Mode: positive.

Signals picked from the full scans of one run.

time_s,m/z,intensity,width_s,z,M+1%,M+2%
403,557.176,1.9e1,6,-,-,-
404,803.245,1.9e1,4,-,-,-
405,821.268,2.0e1,5,-,-,-
405,114.971,1.5e1,8,-,-,-
409,171.995,1.5e1,4,-,-,-
409,285.176,2.7e1,7,-,-,-
411,100.513,1.5e1,4,-,-,-
413,141.962,7.4e1,36,-,-,-
413,130.968,6.1e1,14,-,-,-
413,110.020,2.0e1,27,-,-,-
414,171.997,1.4e1,4,-,-,-
415,169.983,1.5e1,8,-,-,-
416,285.170,1.8e1,4,-,-,-
417,273.192,1.5e1,4,-,-,-
417,201.013,1.4e1,6,-,-,-
418,102.093,2.0e1,17,-,-,-
418,139.988,1.6e1,5,-,-,-
419,557.171,4.5e1,6,-,-,-
419,631.154,2.7e1,5,-,-,-
421,145.936,1.5e1,5,-,-,-
421,141.964,6.8e1,7,-,-,-
421,315.242,1.4e1,5,-,-,-
422,130.970,5.7e1,29,-,-,-
422,159.967,1.7e1,6,-,-,-
422,839.248,1.7e1,9,-,-,-
422,100.512,1.5e1,6,-,-,-
422,112.017,3.5e1,20,-,-,-
423,714.083,4.1e1,4,-,-,-
423,155.000,2.1e1,9,-,-,-
423,115.969,1.9e1,6,-,-,-
423,158.009,1.6e1,5,-,-,-
423,111.987,3.1e1,18,-,-,-
424,330.075,2.9e1,5,-,-,-
424,601.332,2.2e1,7,-,-,-
426,139.990,1.8e1,4,-,-,-
426,764.294,1.6e1,5,-,-,-
427,712.233,6.8e1,4,-,-,-
427,621.444,5.2e1,5,-,-,-
427,695.421,2.0e1,4,-,-,-
427,367.189,7.1e1,6,-,-,-
427,681.429,6.9e1,7,-,-,-
427,177.130,6.0e1,9,-,-,-
427,487.351,4.7e1,3,-,-,-
427,239.182,2.6e1,6,-,-,-
427,424.166,1.7e1,5,-,-,-
427,178.132,1.4e1,4,-,-,-
428,257.196,7.2e1,8,-,-,-
428,360.280,5.6e1,9,1,25,-
428,235.174,5.2e1,8,1,23,-
428,159.119,5.2e1,10,-,-,-
428,603.437,4.9e1,5,-,-,-
428,133.104,3.7e1,3,-,-,-
428,680.449,3.6e1,4,-,-,-
428,1094.537,3.4e1,5,-,-,-
428,167.148,2.6e1,6,-,-,-
428,908.315,1.6e1,5,-,-,-
428,311.226,5.6e1,9,-,-,-
428,307.091,5.5e1,11,-,-,-
428,135.119,4.2e1,8,-,-,-
429,506.361,2.5e1,8,-,-,-
429,385.160,7.6e1,9,1,32,-
429,594.297,2.7e1,7,-,-,-
430,141.964,5.5e1,6,-,-,-
430,171.108,2.8e1,5,-,-,-
430,764.307,2.1e1,6,-,-,-
430,497.149,5.0e1,6,-,-,-
430,297.228,3.0e1,3,-,-,-
431,693.383,2.0e1,5,-,-,-
431,962.428,2.0e1,6,-,-,-
431,505.362,6.0e1,4,-,-,-
431,196.144,4.0e1,9,-,-,-
431,598.324,2.4e1,4,-,-,-
432,133.100,2.3e1,4,-,-,-
432,662.302,2.1e1,3,-,-,-
432,265.221,1.9e1,7,-,-,-
433,374.297,6.5e1,4,-,-,-
433,386.165,2.2e1,4,-,-,-
433,267.073,3.7e1,3,-,-,-
434,1461.947,3.0e1,4,-,-,-
435,558.162,1.5e1,6,-,-,-
435,297.223,2.8e1,6,-,-,-
436,675.237,1.9e1,5,-,-,-
436,111.985,2.5e1,14,-,-,-
436,115.971,1.9e1,3,-,-,-
438,100.512,1.8e1,6,-,-,-
439,141.962,7.3e1,23,-,-,-
439,171.998,1.6e1,6,-,-,-
440,130.971,6.3e1,12,-,-,-
440,115.968,2.5e1,14,-,-,-
441,113.966,7.4e1,33,-,-,-
441,528.164,4.4e1,2,-,-,-
442,182.986,1.7e1,4,-,-,-
442,128.954,6.4e1,20,-,-,-
444,396.233,2.0e1,9,-,-,-
444,186.962,4.7e1,16,-,-,-
444,102.094,1.4e1,9,-,-,-
444,241.890,1.4e1,3,-,-,-
446,100.509,1.8e1,20,-,-,-
446,1461.933,2.2e1,3,-,-,-
448,169.982,1.6e1,4,-,-,-
